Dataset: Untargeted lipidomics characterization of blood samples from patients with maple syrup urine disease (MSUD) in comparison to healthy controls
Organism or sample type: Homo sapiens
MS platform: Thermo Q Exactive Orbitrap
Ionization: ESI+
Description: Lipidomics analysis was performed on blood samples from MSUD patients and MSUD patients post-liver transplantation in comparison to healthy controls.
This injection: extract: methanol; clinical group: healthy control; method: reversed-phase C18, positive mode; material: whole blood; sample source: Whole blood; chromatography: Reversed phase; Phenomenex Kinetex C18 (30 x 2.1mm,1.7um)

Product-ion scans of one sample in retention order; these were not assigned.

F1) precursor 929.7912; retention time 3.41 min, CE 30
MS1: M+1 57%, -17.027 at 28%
{85.9940[10.38] 86.9967[9.74] 184.0736[100.00] 272.9493[11.64] 583.1421[11.16] 761.0065[13.62]}

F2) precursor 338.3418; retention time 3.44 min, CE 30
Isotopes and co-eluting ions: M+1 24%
{57.0709[49.15] 69.0707[26.78] 71.0864[37.16] 81.0704[24.73] 83.0862[42.36] 85.1018[19.57] 86.0609[18.14] 95.0863[38.11] 97.0661[18.38] 97.1017[51.56] 109.1016[25.73] 121.1012[32.59] 149.1319[25.10] 219.9397[18.66] 269.9740[20.23] 303.3052[25.32] 321.3155[40.53] 338.3415[100.00]}

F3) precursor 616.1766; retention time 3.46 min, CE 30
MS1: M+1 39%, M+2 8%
{54.0314[28.76] 85.0958[34.23] 103.9978[34.62] 176.1706[35.23] 203.1978[38.89] 215.0823[36.21] 341.7167[34.33] 557.1630[69.43] 614.1456[46.92] 616.1782[100.00]}

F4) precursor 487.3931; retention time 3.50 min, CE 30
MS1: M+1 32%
{63.2818[4.28] 71.7603[4.00] 88.1129[100.00] 91.5510[23.84] 91.5573[7.94] 102.1283[32.20] 114.6332[3.92]}

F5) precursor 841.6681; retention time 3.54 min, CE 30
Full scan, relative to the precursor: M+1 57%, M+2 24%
{171.1802[20.51] 171.7890[24.24] 184.0738[100.00] 231.8175[20.73] 235.9460[23.36] 249.1265[21.51] 344.3853[23.23]}

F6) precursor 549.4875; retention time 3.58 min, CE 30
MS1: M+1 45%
{57.0709[95.95] 67.0550[32.91] 69.0708[62.21] 71.0863[72.07] 81.0709[51.46] 83.0863[62.94] 85.1020[28.61] 95.0860[64.55] 109.1016[42.14] 153.1085[29.15] 549.4862[100.00]}

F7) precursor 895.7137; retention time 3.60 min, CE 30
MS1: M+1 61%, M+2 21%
{84.0907[15.06] 88.1128[100.00] 119.1198[19.84] 232.8344[19.21] 623.4349[19.47]}

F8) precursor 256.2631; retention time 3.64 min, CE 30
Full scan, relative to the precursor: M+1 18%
{60.0357[4.42] 71.8961[5.66] 194.0082[8.58] 196.0644[6.85] 256.2632[100.00]}

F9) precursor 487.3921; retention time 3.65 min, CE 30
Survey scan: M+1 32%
{88.1129[100.00] 101.8522[4.02] 102.1283[39.33] 114.8566[4.26]}

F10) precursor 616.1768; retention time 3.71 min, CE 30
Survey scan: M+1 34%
{287.3404[52.78] 393.9573[50.29] 578.4592[58.89] 616.1736[100.00]}

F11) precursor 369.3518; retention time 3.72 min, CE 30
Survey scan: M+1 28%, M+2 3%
{57.0708[13.29] 69.0707[22.46] 81.0706[29.57] 83.0861[17.77] 95.0864[37.82] 107.0860[15.15] 109.1016[27.37] 119.0863[13.12] 121.1013[17.53] 123.1170[15.77] 133.1013[17.32] 135.1169[29.76] 147.1171[50.83] 149.1328[25.39] 161.1328[57.86] 175.1479[23.35] 201.1644[16.53] 369.3512[100.00]}

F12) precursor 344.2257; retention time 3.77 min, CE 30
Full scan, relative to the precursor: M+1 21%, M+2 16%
{59.0600[2.15] 88.0761[4.70] 89.0605[3.20] 102.1285[2.67] 175.0318[2.89] 182.8406[3.08] 241.2364[5.94] 284.2950[100.00] 307.3051[2.96]}

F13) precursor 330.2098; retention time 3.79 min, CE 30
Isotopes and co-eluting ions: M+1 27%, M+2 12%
{65.7962[54.93] 69.5711[52.93] 82.5025[55.81] 91.5512[100.00] 141.0831[57.96] 218.4349[67.97]}

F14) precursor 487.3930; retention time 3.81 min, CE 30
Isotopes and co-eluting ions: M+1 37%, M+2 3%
{78.9780[4.95] 88.1128[100.00] 102.1283[34.86] 315.1370[5.44]}

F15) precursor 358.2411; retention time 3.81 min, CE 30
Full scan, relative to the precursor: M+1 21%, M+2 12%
{85.9275[80.76] 88.1128[100.00] 124.1288[76.17] 307.7763[83.15]}

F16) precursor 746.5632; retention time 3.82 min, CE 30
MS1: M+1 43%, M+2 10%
{89.0603[100.00] 117.0320[65.09] 120.8608[61.23] 251.0580[85.45] 277.0483[83.06] 430.4619[81.49] 599.9641[72.31] 605.5528[94.82]}

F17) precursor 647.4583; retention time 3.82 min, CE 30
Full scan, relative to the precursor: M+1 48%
{51.0188[23.94] 225.0423[31.64] 324.3156[33.64] 358.2276[33.62] 416.1792[35.47] 487.8571[36.21] 647.4517[100.00]}

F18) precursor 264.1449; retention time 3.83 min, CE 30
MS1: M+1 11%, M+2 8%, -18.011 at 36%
{116.0525[43.58] 155.0530[48.80] 172.1158[100.00] 222.0964[68.55]}

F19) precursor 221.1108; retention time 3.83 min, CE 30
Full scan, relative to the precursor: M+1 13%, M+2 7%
{54.1801[11.81] 57.0711[14.78] 62.3354[12.46] 72.7820[12.32] 84.5947[14.36] 91.5518[30.00] 209.0269[16.83] 221.1113[100.00]}

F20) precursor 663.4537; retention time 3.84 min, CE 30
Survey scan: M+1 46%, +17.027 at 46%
{72.9956[36.82] 197.1606[46.80] 413.0549[48.17] 448.8619[49.00] 495.2632[100.00]}

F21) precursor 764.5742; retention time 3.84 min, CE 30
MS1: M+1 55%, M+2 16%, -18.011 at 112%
{55.8935[13.33] 62.8999[13.50] 87.9902[14.04] 102.1283[100.00] 253.1162[15.97] 326.3710[17.53] 330.2594[18.66] 347.8006[18.23] 673.9935[19.06]}

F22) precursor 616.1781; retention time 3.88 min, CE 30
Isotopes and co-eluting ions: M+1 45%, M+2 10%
{57.0705[50.78] 73.9697[56.74] 231.0788[60.79] 233.9777[67.24] 238.7929[55.91] 252.7157[59.47] 616.1771[100.00]}

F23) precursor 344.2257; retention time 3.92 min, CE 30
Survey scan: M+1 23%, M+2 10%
{82.0912[3.22] 150.9678[3.23] 154.1489[3.07] 232.9465[3.90] 241.2350[6.74] 284.2946[100.00]}

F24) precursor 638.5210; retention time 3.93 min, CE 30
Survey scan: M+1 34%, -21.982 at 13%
{63.0497[81.74] 89.0600[90.53] 99.9542[69.63] 102.1280[100.00] 165.0153[64.16] 268.9507[71.34]}

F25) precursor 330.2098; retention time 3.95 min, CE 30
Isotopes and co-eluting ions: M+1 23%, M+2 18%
{74.0555[95.07] 153.0635[84.38] 223.9198[87.35] 225.2601[100.00]}

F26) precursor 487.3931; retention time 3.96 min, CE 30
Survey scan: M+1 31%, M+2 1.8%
{51.0828[3.57] 53.1522[3.52] 65.4109[4.91] 88.1128[100.00] 91.5512[9.47] 91.5561[5.68] 98.7801[5.40] 102.1285[39.43] 113.6968[5.33] 117.4247[6.19]}

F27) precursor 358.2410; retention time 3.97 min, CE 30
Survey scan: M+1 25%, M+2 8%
{59.9331[25.05] 60.3907[25.56] 76.3988[27.98] 91.5530[100.00] 137.0139[28.59] 311.0973[31.23] 343.6357[28.42]}

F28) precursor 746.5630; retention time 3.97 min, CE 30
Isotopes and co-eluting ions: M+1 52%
{76.1060[72.41] 89.0605[100.00] 154.8498[67.72] 600.7046[96.39]}

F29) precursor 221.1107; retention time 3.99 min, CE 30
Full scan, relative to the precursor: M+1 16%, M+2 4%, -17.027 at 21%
{52.9060[8.65] 66.9419[9.66] 102.0346[10.08] 103.0230[9.83] 113.0239[11.54] 161.0443[14.99] 221.1110[100.00]}

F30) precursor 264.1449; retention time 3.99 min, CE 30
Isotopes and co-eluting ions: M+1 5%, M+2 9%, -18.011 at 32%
{57.0709[32.42] 81.9740[18.85] 95.1043[24.15] 99.9687[23.16] 116.0532[76.71] 139.8642[25.76] 162.0430[51.03] 172.1155[100.00] 180.8962[21.92]}

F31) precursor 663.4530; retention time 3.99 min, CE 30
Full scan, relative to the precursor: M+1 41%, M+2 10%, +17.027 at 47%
{51.9255[62.26] 142.8714[73.78] 182.1021[68.16] 233.8522[65.19] 268.0256[68.36] 271.7760[68.07] 449.4463[76.90] 495.2635[100.00]}

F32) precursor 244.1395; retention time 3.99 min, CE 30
{63.0856[19.52] 119.0196[100.00] 137.0295[26.78] 142.0350[63.67] 161.0238[22.30] 161.0662[48.78] 179.0770[47.51] 194.1954[24.80]}

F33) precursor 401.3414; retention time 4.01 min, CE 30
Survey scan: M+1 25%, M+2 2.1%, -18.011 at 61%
{73.0905[17.24] 81.0708[14.53] 196.1316[15.81] 241.8026[15.53] 357.3740[16.20] 401.3405[100.00]}

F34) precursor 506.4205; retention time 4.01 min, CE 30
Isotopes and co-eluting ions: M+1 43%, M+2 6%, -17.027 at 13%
{69.5263[11.72] 75.4600[11.52] 87.5545[12.94] 88.1129[100.00] 89.0605[16.56] 91.5490[12.21] 91.5542[54.10] 118.4360[11.10] 132.5596[12.17] 145.3549[10.53] 200.5990[11.94] 215.6129[11.18] 280.1139[11.64]}

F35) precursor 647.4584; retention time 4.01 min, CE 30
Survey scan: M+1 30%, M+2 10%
{57.0303[70.31] 68.8829[60.21] 85.1176[63.23] 572.8587[95.80] 597.2836[100.00] 630.9458[88.82]}

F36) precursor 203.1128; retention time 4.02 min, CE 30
{55.6101[39.33] 59.8878[38.65] 63.1650[40.58] 63.2010[42.14] 91.5535[66.26] 115.6953[44.68] 119.0194[100.00]}

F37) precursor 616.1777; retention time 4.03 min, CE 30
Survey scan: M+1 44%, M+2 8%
{63.0724[48.63] 129.9926[55.18] 172.0461[57.37] 257.1448[65.62] 616.1807[100.00]}

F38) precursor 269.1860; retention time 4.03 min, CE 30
{81.9298[14.56] 87.8768[12.54] 104.9928[100.00] 121.0448[13.07] 223.1805[41.89] 269.1853[73.83]}

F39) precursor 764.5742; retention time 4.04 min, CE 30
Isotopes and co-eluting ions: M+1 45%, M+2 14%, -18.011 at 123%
{102.1282[100.00] 200.8548[25.88] 476.3156[26.90] 490.8504[28.44]}

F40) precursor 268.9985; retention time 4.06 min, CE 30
{72.8898[10.24] 95.0863[11.21] 97.9329[10.54] 104.9927[100.00] 155.9401[9.51] 176.7968[10.96] 223.1802[29.17] 253.7272[12.56]}

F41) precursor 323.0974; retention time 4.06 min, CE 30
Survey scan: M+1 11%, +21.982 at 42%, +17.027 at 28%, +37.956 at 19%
{53.8946[83.35] 63.8439[77.00] 84.1586[89.06] 91.5527[94.53] 100.3219[92.97] 107.4020[89.40] 194.6723[84.77] 264.0128[98.78] 313.0452[100.00]}

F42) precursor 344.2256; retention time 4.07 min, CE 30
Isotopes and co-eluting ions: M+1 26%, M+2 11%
{59.0166[3.15] 70.9493[3.31] 77.0178[3.34] 203.2332[3.34] 211.0500[3.90] 216.1717[3.31] 241.2349[6.55] 284.2947[100.00]}

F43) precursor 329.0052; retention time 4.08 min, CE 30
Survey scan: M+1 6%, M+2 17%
{62.9816[16.53] 80.0332[13.50] 98.9847[100.00] 102.1281[18.57] 103.1263[14.66] 109.0096[14.75] 186.1139[17.43]}

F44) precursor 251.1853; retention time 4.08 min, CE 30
{59.0500[41.63] 98.9848[14.79] 149.0237[100.00] 196.0022[11.54]}

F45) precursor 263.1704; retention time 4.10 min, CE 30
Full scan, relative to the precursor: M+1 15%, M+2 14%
{101.0092[15.21] 119.0194[85.40] 137.0296[37.72] 138.1145[12.67] 161.0416[39.53] 161.0659[100.00] 179.0762[78.08] 249.8817[12.12] 250.8968[11.23]}

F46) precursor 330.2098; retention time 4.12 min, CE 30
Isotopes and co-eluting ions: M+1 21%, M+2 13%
{52.9806[62.30] 134.0465[80.91] 137.9444[100.00] 259.0482[91.80]}

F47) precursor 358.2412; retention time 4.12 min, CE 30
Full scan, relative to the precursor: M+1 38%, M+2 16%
{51.9960[89.36] 69.0702[70.95] 229.8959[100.00] 266.7197[85.69] 287.3381[93.75]}

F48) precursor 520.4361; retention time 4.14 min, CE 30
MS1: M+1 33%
{88.1127[15.25] 102.1282[100.00] 130.1591[20.56] 466.6544[17.22]}

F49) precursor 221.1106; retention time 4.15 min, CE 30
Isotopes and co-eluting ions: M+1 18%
{112.0537[10.11] 113.0240[19.13] 203.8999[9.54] 221.1109[100.00]}

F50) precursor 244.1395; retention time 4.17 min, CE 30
{77.9916[9.34] 101.0089[21.02] 115.0085[10.94] 115.8509[10.63] 119.0192[100.00] 137.0296[41.36] 142.0352[31.91] 151.0557[10.16] 152.0487[9.95] 160.0451[27.47] 161.0663[52.69] 179.0767[34.62]}

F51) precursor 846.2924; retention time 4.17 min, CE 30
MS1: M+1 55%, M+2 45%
{185.0617[94.68] 268.1124[75.39] 270.8186[88.62] 272.0283[82.62] 374.9735[91.55] 485.0610[83.74] 564.8995[100.00] 651.2629[89.50]}

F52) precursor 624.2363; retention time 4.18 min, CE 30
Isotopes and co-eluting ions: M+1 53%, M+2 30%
{50.6184[24.72] 62.1495[22.90] 70.6866[24.71] 81.1525[26.76] 85.1572[22.90] 86.6835[26.44] 91.5536[23.97] 91.8043[22.39] 96.5483[20.98] 103.7844[26.15] 148.8060[25.32] 151.2532[25.05] 225.0424[26.03] 239.0954[100.00] 333.6075[25.71] 351.7308[31.47]}

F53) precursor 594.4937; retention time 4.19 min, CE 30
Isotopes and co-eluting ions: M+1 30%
{88.1127[84.91] 261.9420[81.20] 282.8655[79.64] 373.7297[100.00] 454.3132[92.92]}

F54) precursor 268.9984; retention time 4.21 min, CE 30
{67.9328[23.22] 98.9850[22.12] 100.8868[24.88] 104.9927[97.57] 109.1016[21.84] 149.0232[34.92] 154.8405[23.71] 223.1804[100.00] 242.2404[26.51]}

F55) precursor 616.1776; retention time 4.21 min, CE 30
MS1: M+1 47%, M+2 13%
{68.9283[78.32] 84.9032[82.03] 90.0217[71.44] 234.9824[68.60] 246.1069[71.29] 299.3257[78.27] 616.1738[100.00]}

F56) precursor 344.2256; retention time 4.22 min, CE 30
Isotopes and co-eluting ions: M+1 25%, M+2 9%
{75.9387[2.60] 82.9072[3.14] 199.7704[3.78] 223.9313[4.07] 241.2335[4.07] 284.2949[100.00]}

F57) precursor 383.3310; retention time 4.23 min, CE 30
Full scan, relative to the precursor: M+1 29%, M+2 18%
{57.9347[11.44] 81.0705[15.28] 100.9637[11.46] 130.9087[11.99] 136.9396[13.09] 184.2198[14.17] 383.3290[100.00]}

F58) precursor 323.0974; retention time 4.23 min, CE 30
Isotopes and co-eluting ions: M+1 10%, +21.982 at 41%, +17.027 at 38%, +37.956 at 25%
{90.0396[86.57] 90.9158[92.92] 141.0609[98.54] 274.8452[100.00]}

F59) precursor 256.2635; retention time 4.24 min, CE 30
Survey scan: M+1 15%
{88.0762[5.07] 95.9491[3.93] 102.0920[5.81] 154.0577[4.33] 194.0085[7.94] 256.2632[100.00]}

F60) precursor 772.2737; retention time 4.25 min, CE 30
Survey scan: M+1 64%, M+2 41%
{61.0305[18.80] 91.0580[24.91] 153.0188[21.81] 167.0559[55.42] 204.8397[27.71] 225.0428[63.72] 239.0949[100.00] 260.7311[27.56] 273.1330[27.56] 299.0619[58.35] 348.6953[25.93] 405.8413[23.63] 611.5446[23.85]}

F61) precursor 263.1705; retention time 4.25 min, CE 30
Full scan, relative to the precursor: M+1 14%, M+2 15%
{75.9537[10.05] 101.0088[14.54] 104.9609[9.33] 119.0193[100.00] 137.0295[33.01] 161.0411[22.45] 161.0659[79.93] 179.0767[48.88]}

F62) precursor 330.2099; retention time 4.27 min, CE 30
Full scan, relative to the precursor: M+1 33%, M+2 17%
{72.0507[28.15] 81.3944[34.52] 91.5542[100.00] 98.9851[35.84] 110.6899[34.74] 111.4307[31.49] 223.4205[41.26] 261.4467[42.16]}

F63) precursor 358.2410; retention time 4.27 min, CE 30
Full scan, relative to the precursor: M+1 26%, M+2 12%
{53.9238[71.83] 157.8894[92.92] 212.2123[96.53] 240.2782[100.00] 266.0928[94.43]}

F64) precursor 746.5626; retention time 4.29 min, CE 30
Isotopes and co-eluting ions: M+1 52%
{89.0606[82.37] 131.1501[50.05] 153.8753[52.44] 184.0733[100.00] 290.8936[60.94] 474.2379[59.38]}

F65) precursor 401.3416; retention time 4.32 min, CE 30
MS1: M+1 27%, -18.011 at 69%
{68.9503[13.57] 119.0497[20.56] 401.3402[100.00]}

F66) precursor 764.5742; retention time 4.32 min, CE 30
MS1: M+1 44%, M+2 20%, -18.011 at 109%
{56.0611[11.77] 102.1285[100.00] 221.8001[19.90] 430.3386[22.45] 532.7736[17.47] 598.7630[17.85]}

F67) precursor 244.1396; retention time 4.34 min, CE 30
{66.9824[8.04] 119.0191[100.00] 137.0296[42.19] 142.0349[47.22] 160.0448[13.53] 161.0659[75.20] 169.0860[8.67] 179.0762[48.90] 226.1800[11.82] 241.0346[9.48]}

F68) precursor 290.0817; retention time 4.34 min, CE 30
{91.5512[24.22] 98.1760[12.28] 137.2943[10.43] 205.9874[100.00]}

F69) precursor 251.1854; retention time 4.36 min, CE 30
{59.0501[37.99] 98.9843[7.35] 149.0232[100.00] 191.8645[7.63] 195.0724[6.79]}

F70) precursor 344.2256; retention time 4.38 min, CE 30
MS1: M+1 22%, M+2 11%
{88.0772[5.42] 142.8966[5.15] 174.9961[5.27] 284.2947[100.00]}

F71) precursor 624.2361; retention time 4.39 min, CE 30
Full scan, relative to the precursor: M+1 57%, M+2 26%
{145.1627[52.10] 189.9746[53.52] 221.0848[64.16] 225.0419[92.72] 239.0945[100.00] 246.7432[53.91] 295.1006[53.03] 429.8219[61.47] 447.8522[53.42]}

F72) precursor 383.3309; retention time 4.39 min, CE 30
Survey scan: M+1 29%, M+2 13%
{54.6591[13.94] 57.0648[15.32] 61.3779[13.78] 88.1724[15.56] 136.9408[17.92] 383.3295[100.00]}

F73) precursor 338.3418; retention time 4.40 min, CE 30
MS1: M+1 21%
{57.0708[49.83] 64.9316[24.23] 71.0866[26.12] 83.0865[30.54] 97.1016[38.11] 100.0760[33.50] 111.1169[28.30] 114.0912[33.45] 121.1009[38.33] 125.8655[28.91] 220.9616[33.89] 256.2623[69.92] 338.3414[100.00]}

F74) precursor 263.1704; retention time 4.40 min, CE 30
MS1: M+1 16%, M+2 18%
{85.8889[7.04] 101.0091[13.24] 119.0192[100.00] 137.0294[33.42] 161.0410[25.07] 161.0660[94.68] 179.0520[17.98] 179.0766[63.96]}
